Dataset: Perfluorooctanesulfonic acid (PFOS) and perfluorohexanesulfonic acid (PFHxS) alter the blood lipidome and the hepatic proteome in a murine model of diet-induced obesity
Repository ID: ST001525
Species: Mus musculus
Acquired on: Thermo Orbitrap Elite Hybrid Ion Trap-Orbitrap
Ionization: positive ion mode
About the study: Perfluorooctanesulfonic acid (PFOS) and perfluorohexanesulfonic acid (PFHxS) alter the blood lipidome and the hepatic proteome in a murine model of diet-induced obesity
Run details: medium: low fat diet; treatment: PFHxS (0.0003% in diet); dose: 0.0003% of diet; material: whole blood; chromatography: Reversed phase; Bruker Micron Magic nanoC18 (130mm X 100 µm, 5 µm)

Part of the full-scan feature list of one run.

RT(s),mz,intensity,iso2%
2887,595.136,3.9e4,30
2887,816.213,3.7e4,-
2887,418.996,3.3e4,20
2887,652.144,2.7e4,-
2887,1116.284,2.2e4,-
2887,725.162,1.5e4,-
2887,859.182,1.5e4,-
2887,507.101,1.4e4,-
2898,857.184,2.4e4,-
2917,611.184,4.9e5,17
2917,615.138,8.6e4,24
2917,1152.280,1.6e4,60
2917,367.335,1.5e4,-
2954,358.067,5.9e5,-
2957,356.070,5.4e6,-
2957,892.230,9.6e5,-
2957,617.118,2.3e5,23
2957,595.136,9.6e4,28
2957,612.164,6.7e4,30
2957,663.452,1.4e4,-
2957,489.091,1.4e4,-
2957,650.177,1.1e4,-
2961,924.268,3.3e5,65
2982,557.151,1.9e4,21
2990,461.951,1.1e4,-
2994,889.232,2.3e6,75
2994,873.199,1.7e5,62
2994,651.144,1.7e5,33
2994,894.226,1.3e5,11
2994,505.088,7.2e4,-
2994,1263.322,5.1e4,-
2994,477.000,4.3e4,-
2994,493.049,1.7e4,-
2994,360.062,1.6e4,-
2994,480.186,1.1e4,-
3003,429.704,1.2e4,-
3003,457.120,1.1e4,-
3007,355.070,1.9e7,21
3007,432.086,2.4e6,-
3007,489.056,1.1e6,17
3007,578.126,8.3e5,-
3007,352.340,7.3e5,-
3007,400.985,6.1e5,17
3007,358.067,5.6e5,-
3007,963.249,5.2e5,75
3007,594.158,4.6e5,-
3007,433.082,3.9e5,-
3007,1111.287,3.3e5,98
3007,565.566,2.5e5,8
3007,475.004,2.2e5,-
3007,401.342,1.7e5,-
3007,1185.305,1.5e5,103
3007,359.063,1.4e5,-
3007,418.996,1.3e5,19
3007,531.407,1.1e5,-
3007,596.155,9.2e4,-
3007,1259.324,8.9e4,-
3007,402.964,7.6e4,19
3007,549.021,6.6e4,33
3007,369.352,4.8e4,-
3007,581.121,4.0e4,-
3007,948.218,3.9e4,41
3007,1190.302,3.5e4,-
3007,767.135,3.2e4,-
3007,369.086,3.0e4,-
3007,460.951,2.8e4,-
3007,623.039,2.7e4,-
3007,1264.321,2.6e4,-
3007,727.142,2.5e4,55
3007,639.627,2.4e4,-
3007,443.104,2.4e4,-
3007,427.922,1.9e4,-
3007,370.121,1.8e4,-
3007,534.969,1.8e4,-
3007,397.117,1.6e4,-
3007,669.173,1.6e4,-
3007,354.337,1.6e4,-
3007,1096.256,1.4e4,-
3007,423.324,1.4e4,-
3007,478.000,1.3e4,-
3007,697.058,1.3e4,-
3007,539.242,1.3e4,-
3007,354.192,1.2e4,-
3007,422.219,1.2e4,-
3007,563.110,1.1e4,-
3007,1230.295,1.1e4,-
3007,485.151,1.1e4,-
3007,655.139,1.1e4,-
3007,803.157,9.7e3,-
3011,929.223,9.9e5,63
3011,947.217,4.1e4,-
3011,435.078,1.5e4,-
3011,569.384,1.4e4,-
3011,483.076,1.3e4,-
3011,471.135,1.2e4,-
3015,467.102,3.2e6,18
3019,577.126,1.8e6,-
3019,615.139,1.2e6,23
3019,593.157,1.1e6,-
3019,595.155,2.6e5,-
3019,763.176,1.7e5,43
3019,1151.279,1.3e5,95
3019,855.204,1.1e5,46
3019,1003.242,9.9e4,68
3019,536.165,8.6e4,26
3019,601.177,7.6e4,21
3019,579.106,6.9e4,26
3019,1225.298,5.7e4,90
3019,707.167,4.7e4,34
3019,541.120,4.5e4,27
3019,985.231,4.5e4,63
3019,767.172,4.5e4,30
3019,537.534,3.8e4,-
3019,532.410,3.7e4,-
3019,841.152,3.6e4,55
3019,597.153,3.2e4,-
3019,645.203,2.9e4,-
3019,1300.317,2.7e4,75
3019,691.136,2.5e4,27
3019,631.112,2.5e4,45
3019,751.193,2.3e4,37
3019,766.157,2.2e4,-
3019,765.212,2.0e4,-
3019,1299.317,1.9e4,-
3019,768.135,1.8e4,36
3019,684.201,1.7e4,-
3019,603.138,1.6e4,-
3019,493.387,1.5e4,-
3019,989.189,1.5e4,79
3019,911.213,1.5e4,-
3019,1062.229,1.4e4,64
3019,647.165,1.4e4,-
3019,950.197,1.3e4,-
3019,549.058,1.3e4,-
3019,633.149,1.3e4,-
3019,913.191,1.2e4,-
3019,358.048,1.1e4,-
3019,442.011,1.1e4,-
3019,949.196,1.1e4,-
3019,550.628,1.1e4,-
3019,689.229,1.1e4,-
3019,604.176,1.0e4,-
3019,452.077,1.0e4,-
3023,503.108,2.3e7,36
3023,781.187,1.3e7,59
3023,445.120,7.8e6,22
3023,610.184,5.7e6,37
3023,359.028,1.4e6,13
3023,519.138,1.4e6,18
3023,725.163,1.1e6,38
3023,758.221,6.6e5,44
3023,1037.268,6.2e5,89
3023,507.101,4.6e5,3
3023,1077.260,2.9e5,87
3023,563.073,2.5e5,26
3023,367.992,1.8e5,15
3023,580.124,1.4e5,-
3023,815.212,1.4e5,48
3023,462.147,1.2e5,20
3023,637.091,9.3e4,39
3023,1072.304,8.7e4,101
3023,478.190,8.6e4,-
3023,373.081,8.4e4,17
3023,449.113,7.5e4,-
3023,521.118,7.1e4,22
3023,980.275,6.7e4,80
3023,447.100,6.4e4,25
3023,797.159,6.2e4,58
3023,434.082,6.1e4,-
3023,1189.303,6.0e4,-
3023,653.123,5.6e4,39
3023,399.005,5.4e4,-
3023,373.104,5.3e4,-
3023,419.031,4.9e4,-
3023,389.112,4.8e4,-
3023,382.044,4.6e4,-
3023,667.174,4.4e4,-
3023,1146.324,4.4e4,99
3023,799.179,3.7e4,45
3023,1021.237,3.4e4,97
3023,801.160,3.1e4,-
3023,998.285,3.0e4,90
3023,906.257,2.9e4,80
3023,711.110,2.6e4,-
3023,712.111,2.0e4,-
3023,433.046,1.9e4,-
3023,523.132,1.9e4,-
3023,617.117,1.8e4,-
3023,969.245,1.8e4,-
3023,552.226,1.7e4,-
3023,433.065,1.7e4,-
3023,487.075,1.7e4,-
3023,1220.343,1.7e4,-
3023,762.179,1.6e4,-
3023,1191.302,1.5e4,-
3023,1095.256,1.5e4,-
3023,565.053,1.4e4,-
3023,537.227,1.3e4,-
3023,1061.229,1.3e4,-
3023,624.199,1.2e4,-
3023,363.022,1.2e4,-
3023,796.219,1.1e4,-
3023,713.090,9.8e3,-
3023,1294.362,9.5e3,99
3026,429.089,3.1e7,29
3026,741.195,6.9e6,57
3026,415.037,4.5e6,20
3026,776.232,2.9e6,46
3026,373.098,6.1e5,5
3026,353.344,1.1e5,-
3026,369.122,9.8e4,-
3026,374.097,6.9e4,-
3026,413.058,3.4e4,-
3026,471.095,3.1e4,-
3026,850.248,2.4e4,56
3026,765.155,2.0e4,-
3026,452.175,1.8e4,-
3026,368.425,1.5e4,-
3026,625.038,1.4e4,-
3026,908.236,1.4e4,-
3026,488.081,1.3e4,-
3026,790.245,1.2e4,-
3026,639.070,1.2e4,-
3026,795.219,1.2e4,-
3026,853.247,1.2e4,-
3026,837.196,9.4e3,-
3030,766.159,1.7e4,-
3034,933.199,1.5e4,-
3034,551.504,1.0e4,-
3038,931.201,1.6e4,-
3058,814.630,1.1e4,-
3066,760.585,2.2e6,8
3066,786.599,4.8e5,19
3066,758.569,1.2e5,-
3066,734.568,6.5e4,11
3066,553.389,5.9e4,-
3066,808.581,5.7e4,-
3066,803.168,3.9e4,53
3066,617.154,2.8e4,36
3066,784.582,2.5e4,-
3066,753.612,2.3e4,-
3066,383.331,2.3e4,-
3066,780.551,2.0e4,-
3066,622.406,1.9e4,-
3066,784.572,1.8e4,-
3066,524.370,1.8e4,-
3066,732.552,1.5e4,-
3066,812.614,1.4e4,-
3066,806.566,1.4e4,-
3066,770.605,1.2e4,-
3066,381.297,1.1e4,-
3066,703.573,9.6e3,-
3071,790.556,1.7e4,-
3071,804.549,1.1e4,-
3083,782.566,2.7e5,-
3083,597.411,2.4e4,-
3083,810.597,1.4e4,-
3087,756.551,9.5e3,-
3134,392.292,1.1e4,-
3146,395.367,2.0e4,-
3151,393.297,1.1e4,-
3155,399.080,1.2e5,-
3155,427.060,1.4e4,-
3157,478.329,5.1e5,3
3157,504.344,1.5e5,-
3157,506.360,7.4e4,3
3157,476.313,4.3e4,-
3157,494.324,4.1e4,-
3157,399.770,2.0e4,-
3157,575.095,1.8e4,21
3157,501.078,1.3e4,-
3165,393.086,6.3e4,-
3165,471.131,2.2e4,-
3169,418.880,2.1e4,-
3169,377.091,1.5e4,-
3178,451.164,4.9e5,2
3178,473.146,3.0e5,2
3178,395.102,1.8e5,-
3178,489.111,7.0e4,2
3178,433.153,5.5e4,-
3178,495.128,1.7e4,-
3178,507.121,1.1e4,-
3179,502.329,4.5e4,-
3185,520.339,5.2e4,3
3208,725.164,4.6e4,43
3211,778.231,3.6e5,15
3211,1072.306,1.1e4,91
3216,925.270,1.2e4,43
3226,496.340,1.8e4,5
3228,924.269,1.6e4,-
